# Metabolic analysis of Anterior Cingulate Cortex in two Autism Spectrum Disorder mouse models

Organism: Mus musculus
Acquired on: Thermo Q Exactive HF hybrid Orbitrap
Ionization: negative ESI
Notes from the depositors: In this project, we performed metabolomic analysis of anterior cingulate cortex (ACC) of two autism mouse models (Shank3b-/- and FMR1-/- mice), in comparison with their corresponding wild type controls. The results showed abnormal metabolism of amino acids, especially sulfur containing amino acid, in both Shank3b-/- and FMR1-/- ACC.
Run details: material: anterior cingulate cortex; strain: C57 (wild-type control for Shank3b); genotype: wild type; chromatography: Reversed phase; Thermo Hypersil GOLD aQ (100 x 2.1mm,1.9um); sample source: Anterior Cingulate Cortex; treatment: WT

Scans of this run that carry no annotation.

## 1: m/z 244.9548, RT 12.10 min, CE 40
strong (>30%): 244.9553 142.9253
medium (5-30%): 143.9251

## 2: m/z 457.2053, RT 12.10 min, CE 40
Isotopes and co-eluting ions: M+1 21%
strong (>30%): 371.1169 302.2908 169.2206 159.9952 119.0507 106.9826 97.0295

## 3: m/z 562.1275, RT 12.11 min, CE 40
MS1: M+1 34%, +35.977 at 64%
strong (>30%): 502.1029 182.6806 70.7384 70.1243 66.2822

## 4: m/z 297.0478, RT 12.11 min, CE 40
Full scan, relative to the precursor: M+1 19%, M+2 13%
strong (>30%): 297.0475 149.0101
medium (5-30%): 264.9880 104.1047

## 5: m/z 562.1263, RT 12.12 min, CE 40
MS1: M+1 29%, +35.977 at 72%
strong (>30%): 502.0979 302.3090 302.2718 242.0767 90.9106 80.9636

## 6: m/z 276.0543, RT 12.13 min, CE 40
strong (>30%): 276.0538 232.0467 145.0299 144.0327 131.0139 130.0178
medium (5-30%): 261.8620 247.9775 243.8483 142.9253 132.0127 68.0065 67.0163

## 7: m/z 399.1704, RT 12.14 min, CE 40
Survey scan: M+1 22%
strong (>30%): 154.9479
medium (5-30%): 399.1693 302.3051 302.2703 172.9586 129.9136 119.1317 59.0140

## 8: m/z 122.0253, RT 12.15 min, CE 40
strong (>30%): 122.0248 94.0301 66.0350
medium (5-30%): 98.0532

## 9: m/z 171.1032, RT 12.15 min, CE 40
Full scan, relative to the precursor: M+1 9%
strong (>30%): 171.1033
medium (5-30%): 71.8842

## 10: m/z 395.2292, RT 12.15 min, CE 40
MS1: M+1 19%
strong (>30%): 301.2906 202.9023 137.8892 80.9691 59.0138

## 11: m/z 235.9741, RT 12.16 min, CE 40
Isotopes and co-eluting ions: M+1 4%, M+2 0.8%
strong (>30%): 59.0140
medium (5-30%): 191.9846
weak (<5%): 235.9740 208.9510

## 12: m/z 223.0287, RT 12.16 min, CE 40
strong (>30%): 223.0294
medium (5-30%): 206.9984 195.1400 166.0636 149.0100 74.9911
weak (<5%): 179.0124 154.8244 93.0019

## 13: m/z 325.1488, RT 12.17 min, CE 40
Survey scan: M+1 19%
strong (>30%): 325.1473 183.0130
medium (5-30%): 302.2917 273.9292 161.1199 140.0631 108.9591 59.8993

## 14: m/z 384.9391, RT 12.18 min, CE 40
strong (>30%): 378.2386 59.0139
medium (5-30%): 356.6839 251.9354 129.9142 124.1469 91.8944

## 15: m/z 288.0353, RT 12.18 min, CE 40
strong (>30%): 288.0352
medium (5-30%): 142.9251 72.0007

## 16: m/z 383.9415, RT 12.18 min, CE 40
strong (>30%): 59.0140
medium (5-30%): 235.9766 146.9592 113.8521 99.9218 70.0247

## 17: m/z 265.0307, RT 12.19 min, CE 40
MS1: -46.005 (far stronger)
strong (>30%): 133.0095
medium (5-30%): 265.0316 247.0207 227.7628 221.0240 202.0340 142.9250 131.0143 83.9955 59.0709

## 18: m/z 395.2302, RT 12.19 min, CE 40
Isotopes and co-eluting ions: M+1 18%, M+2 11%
strong (>30%): 302.2887 246.2454 178.0023 165.9859 90.9849 59.0140

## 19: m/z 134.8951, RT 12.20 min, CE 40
strong (>30%): 134.8950
medium (5-30%): 99.9260
weak (<5%): 117.9192

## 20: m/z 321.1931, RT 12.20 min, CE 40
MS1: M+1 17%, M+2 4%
strong (>30%): 321.1927 303.1821 76.9703
medium (5-30%): 305.1609 150.9890 142.9258 94.9808
weak (<5%): 303.0473 287.1511 175.0206 134.9945 93.0019 80.9653 74.9908

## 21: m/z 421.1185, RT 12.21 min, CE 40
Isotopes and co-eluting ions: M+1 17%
strong (>30%): 421.1159
medium (5-30%): 284.5637 251.9226 110.3760 85.6076 66.6615 66.2355

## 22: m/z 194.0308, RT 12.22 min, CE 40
strong (>30%): 176.8952 141.1269 132.0128 131.0149 130.0182 87.9614 59.0141

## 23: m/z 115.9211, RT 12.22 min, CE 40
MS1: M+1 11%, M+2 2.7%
strong (>30%): 115.9210 99.9261
weak (<5%): 100.9263

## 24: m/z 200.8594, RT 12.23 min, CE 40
strong (>30%): 200.8597 99.9261
medium (5-30%): 59.0140
weak (<5%): 100.9262

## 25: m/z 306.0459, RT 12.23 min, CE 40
strong (>30%): 288.0354 175.0215 174.0244 130.0180
medium (5-30%): 306.0465 131.0141 102.8486 73.0738 63.9095

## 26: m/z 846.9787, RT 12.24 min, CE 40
strong (>30%): 128.0356 127.0523 109.1297 96.0092 72.9492

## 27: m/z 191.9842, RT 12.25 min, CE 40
strong (>30%): 59.0140
medium (5-30%): 107.9265
weak (<5%): 134.5379 72.8498

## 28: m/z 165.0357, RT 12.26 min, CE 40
strong (>30%): 149.0099 145.0299
medium (5-30%): 102.1937

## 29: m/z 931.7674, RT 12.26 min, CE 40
strong (>30%): 649.8326 226.1219 224.1031 208.1091 129.0674 128.0358 127.0522 109.0417 96.0095 87.0566 82.0302
medium (5-30%): 192.7764 152.8214 122.1593

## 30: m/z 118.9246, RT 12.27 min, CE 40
strong (>30%): 118.9246
medium (5-30%): 101.9242
weak (<5%): 101.9305 99.9258

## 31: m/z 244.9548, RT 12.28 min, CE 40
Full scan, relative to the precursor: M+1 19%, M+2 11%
strong (>30%): 244.9551 142.9253
medium (5-30%): 143.9247

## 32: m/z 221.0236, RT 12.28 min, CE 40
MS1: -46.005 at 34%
strong (>30%): 221.0235
medium (5-30%): 89.0027
weak (<5%): 177.0161 87.0069 59.0139

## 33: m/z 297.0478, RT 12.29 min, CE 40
strong (>30%): 297.0477 149.0099
medium (5-30%): 264.9863 256.9378 182.0182 162.9972 65.9149

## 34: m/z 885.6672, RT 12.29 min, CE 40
strong (>30%): 853.9297 180.0788 128.0359 127.0518 109.0414 98.0252 96.0097 87.0569
medium (5-30%): 264.7541 153.0325

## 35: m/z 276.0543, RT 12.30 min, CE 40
strong (>30%): 276.0541 145.0293 144.0335 131.0139 130.0176
medium (5-30%): 258.0431 232.0473 142.9257 86.8725 64.8905 59.9173

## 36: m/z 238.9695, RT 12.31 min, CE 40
strong (>30%): 223.0288 59.0140
medium (5-30%): 212.2042 194.9081 116.9289 91.0224 80.9655 74.9906
weak (<5%): 62.0358

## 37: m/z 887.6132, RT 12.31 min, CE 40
strong (>30%): 621.9791 581.0338 403.9473 321.9784 127.0509 87.0573

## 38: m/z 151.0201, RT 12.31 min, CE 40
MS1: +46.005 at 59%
strong (>30%): 131.0141
medium (5-30%): 151.0210 136.0172 132.0134 97.1322

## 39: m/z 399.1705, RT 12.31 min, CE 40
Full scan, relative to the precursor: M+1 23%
strong (>30%): 154.9478
medium (5-30%): 399.1741 172.9588
weak (<5%): 244.7230 59.0139

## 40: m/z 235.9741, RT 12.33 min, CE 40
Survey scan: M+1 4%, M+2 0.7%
strong (>30%): 59.0140
medium (5-30%): 235.9744 191.9846
weak (<5%): 208.9512

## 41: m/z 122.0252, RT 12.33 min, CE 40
strong (>30%): 122.0253 94.0302
medium (5-30%): 85.0526 66.0351

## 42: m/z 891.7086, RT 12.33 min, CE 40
strong (>30%): 546.0203 366.7592 289.5009 279.4837 257.6702 251.3971 232.3788 183.6964 157.7028 127.7941 127.2503 79.8052 67.1997 63.6350

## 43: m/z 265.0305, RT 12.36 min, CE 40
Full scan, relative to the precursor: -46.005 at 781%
strong (>30%): 133.0095
medium (5-30%): 265.0329 247.0226 221.0243 182.1521 142.9257 134.0486 131.0140 125.9595

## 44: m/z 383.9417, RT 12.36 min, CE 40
strong (>30%): 59.0141
medium (5-30%): 302.2897 235.9743 84.9951 73.9583 53.9050

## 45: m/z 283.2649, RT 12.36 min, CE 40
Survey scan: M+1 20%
strong (>30%): 283.2649
weak (<5%): 253.9837

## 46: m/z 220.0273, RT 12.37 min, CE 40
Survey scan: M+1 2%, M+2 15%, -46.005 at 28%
strong (>30%): 220.0272
medium (5-30%): 143.9253 89.0023 88.0060
weak (<5%): 202.8517 202.0170 197.7945 177.0164 175.9530 142.9251 117.9287 87.0068

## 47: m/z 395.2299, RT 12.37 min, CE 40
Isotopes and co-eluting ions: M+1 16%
strong (>30%): 357.8305 302.2811 244.0554 59.0140
medium (5-30%): 203.0891 184.8779 50.0467

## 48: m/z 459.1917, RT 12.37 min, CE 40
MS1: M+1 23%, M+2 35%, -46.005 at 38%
strong (>30%): 280.6963 169.7918 154.9466 65.9235 61.0826

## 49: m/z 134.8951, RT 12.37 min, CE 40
strong (>30%): 134.8950
medium (5-30%): 99.9261
weak (<5%): 122.8830 117.9191 106.0473

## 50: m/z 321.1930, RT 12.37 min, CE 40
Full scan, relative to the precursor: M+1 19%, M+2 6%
strong (>30%): 321.1927 303.1819 76.9703
medium (5-30%): 305.1617 287.1518 150.9893 142.9254 134.9945 94.9807
weak (<5%): 302.2776 162.1857 152.9688 126.0706 74.9908

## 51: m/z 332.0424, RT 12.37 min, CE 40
strong (>30%): 332.0424 314.0336 302.3031 142.9261
medium (5-30%): 277.7967 219.8004 143.9267

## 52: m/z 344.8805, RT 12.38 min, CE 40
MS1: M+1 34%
strong (>30%): 142.9251
medium (5-30%): 265.4268 178.1859 112.7366

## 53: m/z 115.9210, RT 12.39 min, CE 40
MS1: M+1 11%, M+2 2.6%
strong (>30%): 115.9210 99.9261
weak (<5%): 100.9262

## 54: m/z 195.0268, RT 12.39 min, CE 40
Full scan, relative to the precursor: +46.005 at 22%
strong (>30%): 176.8946 132.0130 131.0145 59.0139

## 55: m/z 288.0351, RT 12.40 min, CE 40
strong (>30%): 288.0355
medium (5-30%): 142.9256 124.4630 94.1451 61.6759 55.8567 50.7203

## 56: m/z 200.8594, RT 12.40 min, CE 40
strong (>30%): 200.8597 99.9261
weak (<5%): 100.9261 59.0140

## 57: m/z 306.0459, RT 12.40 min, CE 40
strong (>30%): 306.0447 288.0345 175.0211 174.0244
medium (5-30%): 302.2652 262.0407 244.0295 157.0694 131.0140 130.0179 104.0469

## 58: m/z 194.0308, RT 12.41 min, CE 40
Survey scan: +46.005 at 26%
strong (>30%): 176.8947 130.0191 129.9060 59.0141

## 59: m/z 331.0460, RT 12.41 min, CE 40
strong (>30%): 331.0429 302.2832 142.9255
medium (5-30%): 318.9966 313.0354 280.2904 237.2130 175.8774 136.1052 54.9512

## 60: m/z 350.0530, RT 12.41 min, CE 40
strong (>30%): 144.1874 105.5435 75.9527 74.2777 68.7238 65.1299
